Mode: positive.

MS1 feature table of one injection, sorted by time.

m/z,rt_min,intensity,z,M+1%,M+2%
111.982,4.94,2.1e1,-,-,-
389.150,4.95,5.3e1,-,-,-
186.960,4.95,3.2e1,-,-,-
114.972,4.95,1.2e1,-,-,-
100.510,4.96,6.2e0,-,-,-
128.954,4.97,6.0e1,-,-,-
672.199,4.99,8.4e1,1,42,-
172.005,5.00,1.4e1,-,-,-
577.164,5.01,8.5e1,-,-,-
111.020,5.02,5.2e1,-,-,-
655.193,5.05,9.8e1,-,-,-
111.982,5.05,2.2e1,-,-,-
539.282,5.06,2.1e1,-,-,-
554.254,5.06,9.1e0,-,-,-
115.961,5.07,1.9e1,-,-,-
597.230,5.07,1.4e1,-,-,-
110.023,5.07,1.5e1,-,-,-
139.990,5.09,1.3e1,-,-,-
111.023,5.10,4.4e1,-,-,-
112.967,5.10,7.1e0,-,-,-
127.038,5.12,2.3e1,-,-,-
171.992,5.12,1.4e1,-,-,-
110.016,5.12,1.4e1,-,-,-
114.973,5.12,7.1e0,-,-,-
787.211,5.13,8.0e1,-,-,-
149.956,5.13,7.8e0,-,-,-
130.970,5.14,6.1e1,-,-,-
307.098,5.15,1.2e1,-,-,-
112.961,5.15,1.1e1,-,-,-
639.197,5.17,7.8e1,-,-,-
771.724,5.17,2.6e1,-,-,-
799.176,5.18,1.1e2,-,-,-
607.179,5.18,2.4e1,-,-,-
433.111,5.18,6.2e1,-,-,-
128.955,5.18,6.0e1,-,-,-
112.015,5.18,3.1e1,-,-,-
100.507,5.18,1.4e1,-,-,-
145.931,5.18,1.1e1,-,-,-
520.195,5.19,2.3e1,-,-,-
451.141,5.21,1.1e1,-,-,-
209.162,5.22,8.3e1,-,-,-
341.156,5.22,2.0e1,-,-,-
110.013,5.22,1.1e1,-,-,-
130.973,5.23,5.4e1,-,-,-
263.974,5.23,5.7e1,-,-,-
743.233,5.23,4.2e1,-,-,-
114.077,5.23,1.1e1,-,-,-
105.035,5.25,3.9e1,-,-,-
875.208,5.26,5.3e1,-,-,-
1531.261,5.29,8.3e1,-,-,-
525.127,5.29,6.9e1,-,-,-
1040.185,5.29,6.8e1,-,-,-
330.074,5.29,2.4e1,-,-,-
522.256,5.30,1.0e2,-,-,-
588.090,5.30,8.1e1,-,-,-
955.252,5.31,9.1e1,-,-,-
831.169,5.32,2.3e1,-,-,-
610.064,5.32,1.9e1,-,-,-
171.993,5.32,1.5e1,-,-,-
133.105,5.34,9.5e1,-,-,-
993.279,5.35,2.7e1,-,-,-
465.223,5.35,2.2e1,-,-,-
128.955,5.36,5.4e1,-,-,-
127.041,5.38,9.2e0,-,-,-
341.120,5.39,1.2e1,-,-,-
114.973,5.39,1.0e1,-,-,-
520.246,5.40,7.0e1,-,-,-
177.061,5.42,9.1e0,-,-,-
115.960,5.43,1.1e1,-,-,-
154.994,5.44,1.9e1,-,-,-
186.966,5.45,4.4e1,-,-,-
719.224,5.46,1.0e2,-,-,-
141.968,5.47,4.4e1,-,-,-
110.020,5.47,2.0e1,-,-,-
515.116,5.50,3.8e1,-,-,-
930.176,5.50,9.3e0,-,-,-
236.167,5.50,7.9e0,-,-,-
111.983,5.50,2.0e1,-,-,-
331.086,5.51,1.0e2,-,-,-
479.132,5.51,2.6e1,-,-,-
496.155,5.51,2.0e1,-,-,-
691.223,5.52,1.1e2,-,-,-
680.188,5.52,3.6e1,-,-,-
711.186,5.53,6.0e1,-,-,-
680.199,5.53,3.5e1,-,-,-
285.171,5.53,3.5e1,-,-,-
492.138,5.53,2.0e1,-,-,-
186.962,5.54,4.0e1,-,-,-
802.229,5.56,4.9e1,-,-,-
114.073,5.56,7.1e0,-,-,-
433.252,5.57,1.1e2,-,-,-
595.296,5.57,8.0e1,-,-,-
613.323,5.58,3.4e1,-,-,-
112.015,5.59,3.5e1,-,-,-
581.174,5.60,1.2e1,-,-,-
130.969,5.61,7.8e1,-,-,-
110.017,5.63,1.6e1,-,-,-
139.992,5.63,1.1e1,-,-,-
209.103,5.63,9.1e0,-,-,-
795.216,5.63,8.1e0,-,-,-
186.962,5.65,4.1e1,-,-,-
780.289,5.65,1.9e1,-,-,-
111.021,5.71,7.5e1,-,-,-
741.218,5.71,4.6e1,-,-,-
821.307,5.71,2.2e1,-,-,-
110.021,5.71,1.9e1,-,-,-
859.128,5.71,1.2e1,-,-,-
149.024,5.71,1.1e1,-,-,-
768.338,5.72,2.7e1,-,-,-
772.221,5.73,5.9e1,-,-,-
171.998,5.74,1.6e1,-,-,-
213.155,5.76,8.4e1,-,-,-
130.972,5.76,6.0e1,-,-,-
141.961,5.81,5.1e1,-,-,-
128.956,5.82,6.7e1,-,-,-
186.963,5.82,3.6e1,-,-,-
130.970,5.83,5.9e1,-,-,-
219.108,5.83,4.8e1,-,-,-
983.155,5.83,2.8e1,-,-,-
111.973,5.83,1.4e1,-,-,-
413.045,5.83,1.6e1,-,-,-
227.027,5.84,3.7e1,-,-,-
112.963,5.85,1.6e1,-,-,-
113.967,5.86,7.7e1,-,-,-
110.023,5.86,1.6e1,-,-,-
329.987,5.89,9.2e1,-,-,-
237.961,5.89,7.9e1,-,-,-
121.032,5.89,4.9e1,-,-,-
1292.335,5.90,2.0e1,-,-,-
111.522,5.93,9.0e0,-,-,-
1285.716,5.94,4.3e1,-,-,-
745.200,5.96,3.7e1,-,-,-
1025.581,5.96,1.8e1,-,-,-
155.003,5.97,1.4e1,-,-,-
111.974,5.98,1.3e1,-,-,-
211.139,5.99,6.9e1,-,-,-
112.017,5.99,3.0e1,-,-,-
172.008,6.00,1.0e1,-,-,-
111.022,6.00,7.3e1,-,-,-
1746.464,6.01,1.0e1,-,-,-
186.963,6.02,4.3e1,-,-,-
469.111,6.04,9.2e1,-,-,-
631.171,6.04,6.2e1,-,-,-
111.985,6.05,2.6e1,-,-,-
154.999,6.06,2.0e1,-,-,-
599.151,6.06,1.4e1,-,-,-
353.090,6.07,3.7e1,-,-,-
159.970,6.09,1.3e1,-,-,-
1461.290,6.10,3.9e1,-,-,-
145.935,6.10,1.5e1,-,-,-
117.959,6.10,1.2e1,-,-,-
527.168,6.11,3.7e1,-,-,-
777.245,6.11,1.2e1,-,-,-
630.143,6.12,1.6e1,-,-,-
171.991,6.13,1.4e1,-,-,-
112.019,6.16,3.9e1,-,-,-
111.985,6.16,3.1e1,-,-,-
169.982,6.16,2.2e1,-,-,-
112.959,6.16,1.7e1,-,-,-
100.511,6.17,1.5e1,-,-,-
128.957,6.19,7.3e1,-,-,-
141.965,6.19,7.2e1,-,-,-
477.143,6.19,1.6e1,-,-,-
172.000,6.19,1.4e1,-,-,-
855.363,6.22,8.1e0,-,-,-
110.023,6.22,2.0e1,-,-,-
1707.797,6.23,8.1e0,-,-,-
115.075,6.24,2.3e1,-,-,-
154.991,6.24,2.1e1,-,-,-
115.972,6.25,2.4e1,-,-,-
113.964,6.28,6.9e1,-,-,-
1705.000,6.28,2.5e1,-,-,-
399.205,6.30,8.0e1,-,-,-
613.162,6.31,2.9e1,-,-,-
184.985,6.31,1.2e1,-,-,-
179.150,6.32,4.9e1,-,-,-
613.146,6.32,3.3e1,-,-,-
169.977,6.32,1.7e1,-,-,-
112.957,6.32,1.1e1,-,-,-
130.970,6.33,7.6e1,-,-,-
481.319,6.33,7.0e1,-,-,-
128.955,6.33,7.6e1,-,-,-
482.309,6.33,3.2e1,-,-,-
1705.329,6.33,1.8e1,-,-,-
714.302,6.34,5.4e1,-,-,-
171.996,6.35,1.8e1,-,-,-
100.510,6.35,1.5e1,-,-,-
130.972,6.38,7.7e1,-,-,-
111.983,6.38,2.5e1,-,-,-
112.955,6.38,1.7e1,-,-,-
111.515,6.38,9.1e0,-,-,-
176.975,6.39,7.1e0,-,-,-
547.287,6.41,4.5e1,-,-,-
114.966,6.42,1.1e1,-,-,-
111.979,6.43,2.4e1,-,-,-
677.243,6.43,1.8e1,-,-,-
159.974,6.43,1.4e1,-,-,-
111.523,6.44,1.3e1,-,-,-
1048.506,6.44,1.3e1,-,-,-
100.510,6.45,1.8e1,-,-,-
